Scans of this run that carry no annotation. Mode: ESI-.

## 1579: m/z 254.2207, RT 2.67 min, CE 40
• 254.2208	100
• 67.9327	9
• 183.9562	9
• 131.6712	8

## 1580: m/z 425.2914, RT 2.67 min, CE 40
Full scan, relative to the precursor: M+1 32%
• 301.7808	100
• 221.7690	57
• 399.9604	53
• 195.1682	51
• 123.9830	50
• 274.0257	47
• 123.1103	47
• 262.2286	46
• 166.0643	43
• 54.0496	41

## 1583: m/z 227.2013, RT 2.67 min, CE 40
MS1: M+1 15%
• 227.2011	100
• 86.0201	6
• 94.0774	5
• 64.9260	5
• 94.0597	5

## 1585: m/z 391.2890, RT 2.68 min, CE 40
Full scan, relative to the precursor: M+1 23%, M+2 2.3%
• 59.0125	100
• 301.7914	2

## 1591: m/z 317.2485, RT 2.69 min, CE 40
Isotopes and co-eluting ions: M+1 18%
• 317.2493	100
• 301.7885	24
• 59.0128	24
• 107.0384	17
• 214.7675	17
• 239.9536	16
• 299.8578	15

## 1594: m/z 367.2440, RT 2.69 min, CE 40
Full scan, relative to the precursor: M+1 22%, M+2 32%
• 287.7334	100
• 217.1621	99
• 217.0045	99
• 57.0377	90

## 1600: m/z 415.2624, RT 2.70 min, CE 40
• 59.0126	100
• 301.7989	29
• 86.0256	18
• 403.1950	18
• 60.9114	14

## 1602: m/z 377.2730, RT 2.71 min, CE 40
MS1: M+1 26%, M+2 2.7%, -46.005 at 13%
• 301.7888	100
• 301.8235	39
• 94.9278	37
• 138.9190	37
• 54.9776	36
• 68.0685	32

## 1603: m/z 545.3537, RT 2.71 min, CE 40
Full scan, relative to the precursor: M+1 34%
• 281.2487	100
• 301.7862	14
• 75.0352	11
• 73.9827	10
• 86.0283	10

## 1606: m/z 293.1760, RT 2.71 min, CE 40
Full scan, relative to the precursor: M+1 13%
• 221.1544	100
• 236.1049	88
• 193.1586	84
• 293.1781	75
• 220.1463	62
• 192.1152	42
• 136.0886	40
• 96.9591	40
• 249.1867	37
• 193.1391	16
• 195.0028	10
• 57.0468	9

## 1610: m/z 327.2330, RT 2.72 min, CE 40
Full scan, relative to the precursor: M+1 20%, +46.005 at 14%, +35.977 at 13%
• 301.7914	100
• 283.2417	77
• 327.2321	70
• 91.0439	61

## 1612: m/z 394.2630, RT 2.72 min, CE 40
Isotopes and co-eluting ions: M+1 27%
• 61.9871	100
• 301.7787	30
• 59.0128	19
• 115.9875	19
• 267.1645	18
• 153.1220	16

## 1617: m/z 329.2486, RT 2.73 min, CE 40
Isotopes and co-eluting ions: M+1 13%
• 329.2503	100
• 301.8049	69
• 59.0127	66
• 305.3054	46
• 246.7803	46
• 95.1054	44

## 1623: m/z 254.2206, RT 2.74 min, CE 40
• 254.2204	100
• 90.9389	9
• 122.9481	8
• 59.0206	8

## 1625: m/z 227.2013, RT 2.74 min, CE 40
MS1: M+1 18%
• 227.2012	100
• 74.6498	7
• 141.5547	6
• 124.9827	6
• 63.8081	6

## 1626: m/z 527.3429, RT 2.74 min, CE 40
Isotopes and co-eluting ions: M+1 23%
• 281.2491	100
• 301.7884	44
• 327.7867	32
• 490.6662	29
• 490.7443	28
• 150.0728	26
• 509.3441	26
• 66.9223	24

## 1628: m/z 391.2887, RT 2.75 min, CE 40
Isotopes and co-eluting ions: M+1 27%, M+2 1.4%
• 59.0125	100
• 301.7789	2

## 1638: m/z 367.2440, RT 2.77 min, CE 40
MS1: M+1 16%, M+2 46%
• 301.8085	100
• 199.3950	62
• 54.8869	61
• 79.0405	58
• 78.2109	53

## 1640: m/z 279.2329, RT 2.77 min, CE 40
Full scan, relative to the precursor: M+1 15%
• 279.2327	100
• 58.6052	3

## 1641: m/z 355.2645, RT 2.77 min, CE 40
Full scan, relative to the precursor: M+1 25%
• 355.2636	100
• 301.7996	40
• 51.0645	15
• 58.0246	13

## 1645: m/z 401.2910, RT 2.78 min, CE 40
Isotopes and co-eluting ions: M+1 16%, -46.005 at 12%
• 301.7787	100
• 118.4868	60
• 79.7484	59
• 101.4020	54
• 107.0433	51
• 152.5522	47
• 103.6106	45
• 50.6023	44

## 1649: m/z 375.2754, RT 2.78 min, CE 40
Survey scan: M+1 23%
• 301.8079	100
• 104.6656	90
• 196.2987	87
• 357.8362	86
• 113.3888	84
• 129.0324	78
• 57.5948	76
• 211.3659	74

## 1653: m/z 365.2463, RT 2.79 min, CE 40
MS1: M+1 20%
• 301.7879	100
• 283.2626	64
• 222.1477	44
• 59.0127	42

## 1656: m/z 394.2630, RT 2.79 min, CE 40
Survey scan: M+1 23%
• 61.9871	100
• 301.7904	28
• 264.2385	15
• 112.0657	12

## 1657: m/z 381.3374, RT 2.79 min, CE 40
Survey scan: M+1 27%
• 381.3376	100
• 301.8037	13
• 89.5708	9
• 232.3831	8
• 97.0624	8

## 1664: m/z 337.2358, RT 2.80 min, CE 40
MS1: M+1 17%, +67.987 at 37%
• 255.2327	100
• 337.2370	18
• 59.0127	14
• 96.9586	8
• 301.7988	7
• 90.1262	4

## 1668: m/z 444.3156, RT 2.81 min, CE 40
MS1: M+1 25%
• 444.3152	100
• 79.9560	30
• 301.7976	21
• 99.0295	7
• 170.9375	7
• 211.1312	7
• 276.6971	7
• 307.3343	7
• 207.0905	7
• 384.7353	6
• 57.9872	6
• 82.9743	6
• 86.8938	6

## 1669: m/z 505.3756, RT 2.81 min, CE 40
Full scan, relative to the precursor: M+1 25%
• 59.0125	100
• 301.7993	25
• 57.0522	17
• 269.8154	16
• 414.3358	16
• 233.1757	15
• 127.1478	15

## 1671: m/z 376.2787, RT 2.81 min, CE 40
• 301.8005	100
• 209.3211	43
• 64.2748	43
• 54.2302	42
• 79.8385	40
• 131.3746	39
• 201.3624	39
• 144.6988	38
• 67.7801	37

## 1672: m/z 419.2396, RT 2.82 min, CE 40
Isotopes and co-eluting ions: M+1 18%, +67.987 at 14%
• 255.2335	100
• 59.0126	81
• 337.2366	66
• 301.7949	37
• 141.0160	30
• 233.0920	10

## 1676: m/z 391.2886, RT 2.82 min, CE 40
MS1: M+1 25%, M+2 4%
• 59.0125	100
• 331.2682	2

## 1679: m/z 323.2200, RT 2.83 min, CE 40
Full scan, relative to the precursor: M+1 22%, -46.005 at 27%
• 255.2327	100
• 323.2208	38
• 301.7835	11
• 52.0365	6
• 52.0240	6

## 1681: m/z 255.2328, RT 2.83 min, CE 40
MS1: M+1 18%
• 255.2327	100
• 255.2978	1

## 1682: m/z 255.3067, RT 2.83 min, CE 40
• 255.2330	100
• 255.2984	1

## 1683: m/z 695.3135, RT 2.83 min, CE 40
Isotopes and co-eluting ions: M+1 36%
• 59.0125	100
• 695.3153	44
• 301.8049	13
• 78.9580	11
• 301.7737	9
• 563.8990	8
• 268.7598	8
• 513.6031	7

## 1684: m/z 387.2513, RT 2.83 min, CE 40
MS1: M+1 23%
• 305.2488	100
• 59.0126	28
• 387.2534	24
• 141.0156	7
• 301.7988	7
• 145.0369	5
• 211.1145	4
• 99.9136	4

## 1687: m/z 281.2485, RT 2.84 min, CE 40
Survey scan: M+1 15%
• 281.2488	100

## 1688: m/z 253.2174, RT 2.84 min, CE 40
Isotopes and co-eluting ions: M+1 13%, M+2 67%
• 253.2174	100
• 96.8543	2

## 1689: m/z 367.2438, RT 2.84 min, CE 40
• 301.7830	100
• 227.8876	95
• 236.8870	86
• 196.1703	83
• 178.8885	77

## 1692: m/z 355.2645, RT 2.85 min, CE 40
• 355.2644	100
• 116.9273	52
• 301.7758	46
• 61.9873	44
• 311.2747	29
• 99.9242	27
• 301.8100	26

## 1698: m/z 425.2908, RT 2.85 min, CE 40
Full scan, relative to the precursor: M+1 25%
• 96.9590	100
• 301.7837	90
• 421.1916	56
• 332.2528	53
• 391.4305	52
• 112.0643	52
• 74.0805	49

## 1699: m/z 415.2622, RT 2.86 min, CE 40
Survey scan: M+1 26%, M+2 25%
• 59.0127	100
• 301.7764	29
• 69.3239	20
• 53.2480	19
• 63.0339	19
• 66.2296	19
• 52.3145	18

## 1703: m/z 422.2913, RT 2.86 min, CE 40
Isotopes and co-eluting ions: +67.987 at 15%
• 301.7793	100
• 61.9872	98
• 107.0620	88
• 57.8895	87

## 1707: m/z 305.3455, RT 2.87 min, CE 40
• 59.0126	100
• 301.7820	39
• 261.2600	26
• 83.0492	14
• 233.2272	11
• 92.0803	10

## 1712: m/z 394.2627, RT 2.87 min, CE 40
• 61.9870	100
• 301.7934	21
• 135.9506	10
• 64.9075	9

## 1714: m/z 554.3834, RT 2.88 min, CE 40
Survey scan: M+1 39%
• 494.3618	100
• 78.9579	66
• 168.0425	15
• 405.2772	11
• 301.7971	8
• 109.0352	6
• 111.1212	5
• 61.9868	5

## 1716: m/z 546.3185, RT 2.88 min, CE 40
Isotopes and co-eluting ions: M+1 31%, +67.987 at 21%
• 464.3140	100
• 78.9578	90
• 267.2690	30
• 140.0114	21
• 196.0381	20
• 301.7920	13
• 456.9583	7
• 332.0016	7
• 540.1119	6

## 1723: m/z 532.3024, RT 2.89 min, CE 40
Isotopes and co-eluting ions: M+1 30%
• 464.3126	100
• 78.9578	72
• 140.0111	25
• 301.7964	21
• 196.0372	21
• 267.2697	14

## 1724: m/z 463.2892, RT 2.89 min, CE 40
• 96.9589	100
• 463.2923	56
• 59.0127	20
• 301.7861	8
• 354.1862	8
• 59.9784	7
• 192.0413	6

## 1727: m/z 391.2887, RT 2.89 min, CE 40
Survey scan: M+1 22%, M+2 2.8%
• 59.0126	100
• 331.2668	2
• 301.7782	2

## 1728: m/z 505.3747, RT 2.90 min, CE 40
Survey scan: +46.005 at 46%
• 59.0125	100
• 301.8059	69
• 55.7963	25
• 90.8252	20
• 107.4342	19
• 65.8179	19
• 55.5668	19
• 52.3612	18
• 65.6535	18

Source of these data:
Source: Homo sapiens
Instrument: Thermo Q Exactive HF hybrid Orbitrap
Preparation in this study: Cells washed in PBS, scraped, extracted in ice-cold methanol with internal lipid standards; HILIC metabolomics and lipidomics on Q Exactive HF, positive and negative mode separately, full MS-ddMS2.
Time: 4 days
Treatment: mock infection (DMEM only)
Material: A549 cells
Strain: A549
Title: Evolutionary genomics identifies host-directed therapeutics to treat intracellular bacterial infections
